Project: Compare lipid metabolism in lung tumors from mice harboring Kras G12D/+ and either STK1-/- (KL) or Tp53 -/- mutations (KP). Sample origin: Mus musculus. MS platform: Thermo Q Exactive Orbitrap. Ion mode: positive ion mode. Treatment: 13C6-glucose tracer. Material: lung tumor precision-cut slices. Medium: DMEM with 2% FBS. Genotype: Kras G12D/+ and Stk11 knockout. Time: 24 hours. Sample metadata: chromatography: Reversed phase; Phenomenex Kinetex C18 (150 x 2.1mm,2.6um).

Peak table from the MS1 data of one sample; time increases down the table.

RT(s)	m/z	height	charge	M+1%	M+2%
634	547.552	1.0e6	-	-	-
634	715.522	8.4e5	1	66	30
634	732.578	8.1e5	1	35	46
634	545.545	7.6e5	-	-	-
634	718.532	3.1e6	1	34	12
634	540.528	2.5e6	1	34	-
634	550.562	1.9e6	1	36	-
634	546.549	1.6e6	-	-	-
634	533.505	1.5e6	-	-	-
634	542.535	1.4e6	1	43	-
634	531.498	1.2e6	-	-	-
634	530.495	1.2e6	-	-	-
634	804.553	1.1e6	1	54	-
634	529.492	9.1e5	-	-	-
634	687.527	8.9e5	-	-	-
635	679.500	4.2e6	1	39	20
635	860.543	2.8e6	1	47	-
635	780.516	2.3e6	1	47	16
635	671.502	1.5e6	1	43	-
635	623.385	1.1e6	1	38	-
635	728.565	1.1e6	1	56	97
635	791.483	1.0e6	1	50	-
635	726.559	7.3e5	1	67	-
635	683.531	6.9e5	-	-	-
635	769.501	6.5e6	1	41	-
635	840.574	4.2e6	-	-	-
635	680.522	2.2e6	1	40	15
635	812.527	1.3e6	1	42	-
635	566.454	1.2e6	1	31	-
635	792.547	1.1e6	1	37	-
635	801.535	1.0e6	1	39	-
635	827.522	8.8e5	1	46	-
635	685.520	8.6e5	-	-	-
635	830.556	8.1e5	-	-	-
635	843.585	8.1e5	-	-	-
636	759.495	4.7e6	1	46	12
636	826.543	2.6e6	1	50	14
636	817.498	1.4e6	1	49	-
636	794.532	1.2e6	1	32	-
636	843.515	1.0e6	1	54	-
636	758.568	9.7e5	-	-	-
636	798.527	9.4e5	1	37	-
636	818.566	7.7e5	1	36	-
636	795.516	6.5e6	1	45	11
636	809.517	3.3e6	1	47	21
636	720.517	1.7e6	1	43	-
636	783.525	1.7e6	1	39	-
636	625.409	8.7e5	1	46	-
636	765.515	8.0e5	-	-	-
637	836.542	4.2e6	1	53	-
637	642.436	3.3e6	1	41	11
637	647.503	2.7e6	1	43	11
637	829.553	1.5e6	-	-	-
637	819.517	1.1e6	1	54	-
637	753.505	2.1e6	1	40	-
637	561.487	1.6e6	1	36	-
637	719.569	1.0e6	1	49	-
637	735.495	1.0e6	1	43	-
637	661.527	6.5e5	1	49	-
637	777.582	6.5e5	-	-	-
638	815.562	6.3e6	-	-	-
638	711.495	3.4e6	1	37	8
638	747.516	3.2e6	1	37	10
638	729.505	3.0e6	1	41	11
638	764.542	1.2e6	1	49	-
638	793.498	2.4e6	1	48	-
639	817.567	2.5e6	1	36	-
639	794.562	9.2e5	1	58	-
639	711.526	6.2e5	-	-	-
639	802.595	3.9e6	1	47	-
639	703.500	3.4e6	1	35	12
639	762.506	2.4e6	1	47	-
639	780.551	2.2e6	1	47	-
639	1513.991	7.3e5	1	101	103
639	686.524	7.0e5	-	-	-
640	743.482	5.4e6	1	41	-
640	1492.009	2.6e6	1	89	48
640	806.568	2.1e6	1	49	-
640	592.469	7.7e5	1	43	-
640	713.533	6.8e5	1	63	95
640	727.520	6.7e6	1	37	10
640	562.530	6.1e6	-	-	-
640	560.523	3.7e6	-	-	-
640	563.533	3.6e6	-	-	-
640	561.526	2.8e6	-	-	-
640	568.550	2.7e6	1	24	29
640	1463.976	2.4e6	1	73	46
640	558.516	1.9e6	-	-	-
640	576.577	1.7e6	-	-	-
640	689.534	1.2e6	1	30	-
640	557.513	1.0e6	-	-	-
640	1462.063	7.4e5	-	-	-
640	1469.996	6.5e5	1	87	54
640	749.502	6.5e5	-	-	-
641	754.579	2.2e6	1	56	-
641	758.593	2.1e6	-	-	-
641	559.520	1.8e6	-	-	-
641	737.554	1.2e6	-	-	-
641	757.589	1.1e6	-	-	-
641	580.590	1.1e6	-	-	-
641	1458.048	7.4e5	-	-	-
641	688.530	7.2e5	-	-	-
642	566.543	6.7e6	1	28	-
642	1459.017	1.6e6	1	71	-
642	739.559	1.6e6	1	42	81
642	574.570	1.5e6	1	53	-
642	691.539	1.3e6	1	50	-
642	850.249	9.1e5	1	72	51
642	735.547	7.5e5	-	-	-
642	736.550	7.3e5	-	-	-
642	608.464	6.2e6	1	34	11
642	1448.013	3.3e6	1	71	46
642	677.493	3.2e6	1	29	-
642	572.563	1.4e6	1	51	-
642	556.510	1.4e6	-	-	-
642	778.522	1.2e6	-	-	-
642	1543.026	8.5e5	-	-	-
642	734.569	7.8e5	-	-	-
642	577.580	7.7e5	-	-	-
643	821.531	5.3e6	1	48	14
643	1604.025	3.9e6	1	88	56
643	565.540	3.4e6	-	-	-
643	782.568	3.1e6	1	46	-
643	756.586	2.4e6	-	-	-
643	905.513	2.4e6	1	61	18
643	1766.057	2.2e6	1	86	60
643	664.490	2.0e6	1	34	-
643	578.584	1.7e6	1	29	-
643	806.530	1.3e6	1	32	-
643	909.587	1.2e6	1	55	72
643	667.500	1.2e6	1	26	-
643	896.575	1.1e6	1	52	106
643	1621.047	1.0e6	1	95	45
643	750.505	9.7e5	1	59	-
643	844.577	8.6e5	1	34	-
643	611.474	7.6e5	-	-	-
643	759.596	7.3e5	-	-	-
643	908.523	6.4e5	-	-	-
643	743.572	6.3e5	-	-	-
643	1430.835	6.2e5	1	78	-
643	785.510	4.3e6	1	52	17
643	775.567	2.9e6	-	-	-
643	913.601	1.5e6	1	63	-
643	752.573	1.3e6	-	-	-
643	753.516	1.1e6	1	44	-
643	637.549	1.1e6	-	-	-
643	760.600	9.9e5	1	57	48
643	816.574	9.2e5	-	-	-
643	769.628	7.9e5	1	71	59
643	1783.083	7.1e5	1	88	67
643	907.581	6.1e5	-	-	-
644	919.621	8.4e5	-	-	-
644	764.611	7.7e5	-	-	-
644	735.527	6.9e5	-	-	-
644	915.608	1.8e6	1	58	90
644	555.292	1.4e6	1	33	-
644	1556.025	9.7e5	1	78	-
644	1580.025	9.4e5	1	106	-
644	782.533	8.4e5	-	-	-
644	892.563	6.7e5	-	-	-
644	894.569	6.6e5	-	-	-
644	777.654	6.3e5	-	-	-
645	779.521	3.5e6	-	-	-
645	750.564	3.0e6	1	45	-
645	821.599	3.0e6	1	42	23
645	753.574	2.2e6	-	-	-
645	1742.056	1.9e6	1	76	58
645	1718.057	1.9e6	1	114	59
645	765.614	1.4e6	1	44	67
645	764.521	1.2e6	-	-	-
645	857.514	1.2e6	1	40	-
645	587.503	1.2e6	-	-	-
645	739.511	1.1e6	-	-	-
645	865.601	1.0e6	-	-	-
645	583.507	1.0e6	1	46	-
645	850.580	1.0e6	1	45	-
645	886.590	9.1e5	-	-	-
645	861.587	8.3e5	1	59	79
645	763.607	7.5e5	-	-	-
645	798.534	7.1e5	-	-	-
645	775.647	7.0e5	-	-	-
645	779.660	6.7e5	1	68	82
645	838.541	6.7e6	1	44	10
645	774.563	6.3e6	-	-	-
645	737.510	4.6e6	-	-	-
645	755.521	4.5e6	1	40	-
645	773.531	3.3e6	1	47	-
645	612.546	3.3e6	1	55	-
645	610.539	2.1e6	1	59	-
645	868.562	1.3e6	1	55	74
645	761.510	1.2e6	-	-	-
645	758.532	1.1e6	1	58	-
645	688.489	1.0e6	1	44	-
645	609.536	7.8e5	-	-	-
645	849.579	7.4e5	-	-	-
645	844.562	7.3e5	-	-	-
646	614.553	3.7e6	1	39	-
646	616.560	2.9e6	1	38	49
646	840.573	2.7e6	1	54	-
646	891.608	2.5e6	1	49	82
